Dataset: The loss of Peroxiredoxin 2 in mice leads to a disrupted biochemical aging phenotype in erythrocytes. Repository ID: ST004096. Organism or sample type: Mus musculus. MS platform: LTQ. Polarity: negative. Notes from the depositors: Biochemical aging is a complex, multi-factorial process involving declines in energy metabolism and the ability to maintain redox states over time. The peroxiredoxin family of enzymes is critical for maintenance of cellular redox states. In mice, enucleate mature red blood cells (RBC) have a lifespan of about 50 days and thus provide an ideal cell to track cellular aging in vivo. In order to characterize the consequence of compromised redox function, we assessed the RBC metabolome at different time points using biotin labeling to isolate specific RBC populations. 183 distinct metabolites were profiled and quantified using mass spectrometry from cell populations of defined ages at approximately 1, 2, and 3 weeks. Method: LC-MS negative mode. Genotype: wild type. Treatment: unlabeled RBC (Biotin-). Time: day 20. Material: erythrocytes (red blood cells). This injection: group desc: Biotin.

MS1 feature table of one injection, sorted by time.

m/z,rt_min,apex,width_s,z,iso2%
829.8,5.87,5.1e3,7,-,-
677.6,5.87,4.0e3,6,-,-
669.7,5.87,2.8e3,2,-,-
272.4,5.87,2.7e3,3,-,-
620.0,5.87,7.4e3,3,-,-
413.4,5.87,5.5e3,8,-,-
695.4,5.87,5.0e3,4,-,-
366.4,5.87,4.5e3,3,-,-
681.9,5.87,4.4e3,2,-,-
439.7,5.87,4.0e3,3,-,-
204.2,5.87,3.8e3,4,-,-
534.5,5.87,3.7e3,5,-,-
735.7,5.87,2.9e3,4,-,-
192.2,5.87,2.8e3,6,-,-
264.4,5.87,2.4e3,3,-,-
436.4,5.88,1.4e4,2,1,-
411.5,5.88,9.1e3,4,-,-
635.9,5.88,7.7e3,3,-,-
354.9,5.88,6.8e3,8,-,-
461.4,5.88,6.7e3,14,-,-
394.4,5.88,5.5e3,3,-,-
520.5,5.88,4.6e3,11,-,-
655.5,5.88,3.7e3,3,-,-
495.2,5.88,3.7e3,3,-,-
307.3,5.88,3.4e3,3,-,-
566.6,5.88,2.9e3,14,-,-
848.2,5.89,1.4e4,19,-,-
242.4,5.89,9.0e3,3,-,-
481.3,5.89,6.4e3,5,-,-
231.2,5.89,5.8e3,18,-,-
128.3,5.89,5.8e3,4,-,-
408.2,5.89,5.0e3,5,-,-
700.5,5.89,4.8e3,5,-,-
457.5,5.89,4.6e3,14,-,-
702.6,5.89,4.1e3,5,-,-
196.1,5.89,3.5e3,21,-,-
592.5,5.89,3.1e3,4,-,-
512.2,5.89,1.5e3,3,-,-
808.5,5.89,1.0e4,2,-,-
373.6,5.89,7.4e3,5,-,-
251.3,5.89,6.5e3,12,-,-
380.5,5.89,5.5e3,18,-,-
336.5,5.89,4.7e3,4,-,-
715.6,5.89,4.4e3,3,-,-
910.4,5.89,2.8e3,3,-,-
503.4,5.89,2.6e3,3,-,-
558.2,5.89,2.1e3,2,-,-
109.1,5.90,1.1e4,37,-,-
556.2,5.90,1.1e4,3,-,-
506.9,5.90,8.0e3,3,-,-
665.4,5.90,7.7e3,4,-,-
695.8,5.90,6.1e3,4,-,-
855.6,5.90,5.3e3,3,-,-
431.4,5.90,4.9e3,11,-,-
523.2,5.90,4.7e3,4,-,-
542.3,5.90,4.3e3,2,-,-
466.6,5.90,4.3e3,7,-,-
606.3,5.90,3.3e3,3,-,-
368.4,5.90,3.0e3,2,-,-
887.2,5.91,1.1e4,9,-,-
838.4,5.91,1.0e4,7,-,-
667.4,5.91,7.7e3,2,-,-
877.6,5.91,7.1e3,3,-,-
837.6,5.91,3.8e3,3,-,-
582.2,5.91,3.4e3,2,-,-
487.4,5.91,2.8e3,5,-,-
596.7,5.91,2.7e3,6,-,-
827.1,5.91,2.3e3,5,-,-
420.2,5.92,9.1e3,3,-,-
359.5,5.92,7.2e3,9,-,-
819.0,5.92,5.4e3,4,-,-
684.6,5.92,5.1e3,7,-,-
865.7,5.92,5.1e3,4,-,-
114.1,5.92,3.7e3,4,-,-
843.1,5.92,3.0e3,6,-,-
471.3,5.92,2.5e3,3,-,-
547.4,5.92,2.1e3,4,-,-
545.6,5.92,1.5e3,3,-,-
372.7,5.92,9.0e3,4,-,-
707.9,5.92,5.4e3,4,-,-
538.7,5.92,4.4e3,3,-,-
217.1,5.92,4.4e3,17,-,-
438.5,5.92,4.2e3,4,-,-
456.5,5.92,4.2e3,3,-,-
440.5,5.92,3.9e3,6,-,-
379.4,5.92,3.5e3,7,-,-
625.1,5.92,3.2e3,4,-,-
401.2,5.92,2.9e3,5,-,-
371.7,5.92,2.9e3,3,-,-
156.2,5.92,2.6e3,3,-,-
788.5,5.93,1.2e4,12,-,-
463.4,5.93,7.9e3,3,-,-
723.2,5.93,7.7e3,9,-,-
504.7,5.93,4.1e3,8,-,-
680.1,5.93,4.0e3,3,-,-
930.9,5.93,3.4e3,6,-,-
902.9,5.93,3.2e3,10,-,-
574.5,5.93,3.1e3,4,-,-
590.8,5.93,3.0e3,6,-,-
658.9,5.93,2.9e3,6,-,-
572.0,5.93,2.8e3,3,-,-
424.3,5.93,2.7e3,5,-,-
817.2,5.93,2.3e3,6,-,-
462.4,5.94,1.2e4,2,-,-
776.5,5.94,8.4e3,5,-,-
397.4,5.94,8.4e3,8,-,-
691.8,5.94,7.3e3,3,-,-
398.4,5.94,6.6e3,3,-,-
681.0,5.94,5.6e3,6,-,-
400.4,5.94,5.5e3,5,-,-
413.1,5.94,5.3e3,4,-,-
280.5,5.94,4.5e3,10,-,-
749.4,5.94,4.3e3,3,-,-
703.5,5.94,3.5e3,4,-,-
839.9,5.94,1.2e4,7,1,-
420.6,5.94,9.1e3,6,-,-
111.2,5.94,6.6e3,4,-,-
826.1,5.94,6.4e3,6,1,-
178.2,5.94,6.1e3,11,-,-
867.1,5.94,5.7e3,14,-,-
828.2,5.94,5.3e3,1,-,-
422.5,5.94,5.2e3,5,-,-
669.6,5.94,3.2e3,2,-,-
696.9,5.94,3.2e3,5,-,-
643.5,5.94,2.9e3,4,-,-
606.8,5.94,2.9e3,3,-,-
561.6,5.95,7.9e3,18,-,-
644.6,5.95,7.8e3,4,-,-
114.3,5.95,6.3e3,8,-,-
780.4,5.95,6.0e3,6,-,-
772.9,5.95,4.7e3,4,-,-
732.6,5.95,4.7e3,16,-,-
429.1,5.95,4.2e3,9,-,-
931.8,5.95,2.8e3,3,-,-
337.4,5.96,1.2e4,2,-,-
507.3,5.96,6.6e3,4,-,-
886.2,5.96,6.0e3,8,-,-
779.8,5.96,5.8e3,6,-,-
275.0,5.96,4.7e3,5,-,-
467.4,5.96,3.9e3,7,-,-
707.3,5.96,3.9e3,3,-,-
468.4,5.96,2.9e3,5,-,-
735.1,5.96,2.9e3,3,-,-
322.3,5.96,2.9e3,3,-,-
763.3,5.96,9.0e3,3,-,-
148.2,5.96,7.5e3,8,-,-
665.6,5.96,6.7e3,3,-,-
303.4,5.96,5.3e3,24,-,-
562.6,5.96,5.2e3,7,-,-
750.6,5.96,4.4e3,8,-,-
240.2,5.96,3.0e3,23,-,-
125.1,5.97,7.6e3,13,-,-
721.6,5.97,6.5e3,11,-,-
864.2,5.97,5.6e3,14,-,-
375.3,5.97,5.2e3,13,-,-
443.6,5.97,5.0e3,5,-,-
366.5,5.97,4.9e3,3,-,-
869.2,5.97,4.3e3,8,-,-
244.2,5.97,4.1e3,11,-,-
372.2,5.97,3.7e3,2,-,-
929.4,5.97,3.6e3,13,-,-
771.6,5.97,3.4e3,5,-,-
247.2,5.97,1.9e3,6,-,-
250.3,5.98,1.2e4,9,-,-
582.0,5.98,1.2e4,2,1,-
651.8,5.98,8.6e3,17,-,-
464.1,5.98,7.6e3,3,-,-
819.5,5.98,7.0e3,3,-,-
653.7,5.98,6.8e3,5,-,-
890.3,5.98,6.4e3,8,-,-
365.3,5.98,6.0e3,4,-,-
398.7,5.98,5.9e3,2,-,-
197.1,5.98,5.8e3,27,-,-
595.4,5.98,4.3e3,4,-,-
170.2,5.98,4.3e3,21,-,-
584.1,5.98,3.8e3,5,-,-
598.2,5.98,3.6e3,3,-,-
260.5,5.98,2.7e3,5,-,-
144.2,5.99,6.6e3,5,-,-
695.5,5.99,5.8e3,3,-,-
840.5,5.99,5.6e3,4,-,-
708.3,5.99,4.2e3,2,-,-
356.9,5.99,4.1e3,5,-,-
710.3,5.99,3.8e3,11,-,-
609.7,5.99,3.5e3,3,-,-
386.6,5.99,3.1e3,3,-,-
216.2,5.99,2.8e3,3,-,-
503.5,5.99,2.3e3,3,-,-
689.5,5.99,1.1e4,3,-,-
888.1,5.99,9.5e3,8,-,-
722.7,5.99,7.2e3,6,-,-
723.6,5.99,6.1e3,3,-,-
474.5,5.99,6.1e3,3,-,-
610.4,5.99,5.5e3,3,-,-
829.5,5.99,5.4e3,7,-,-
676.5,5.99,5.3e3,11,-,-
765.3,5.99,4.7e3,3,-,-
126.2,5.99,4.4e3,5,-,-
868.2,5.99,3.9e3,9,-,-
682.6,5.99,3.9e3,5,-,-
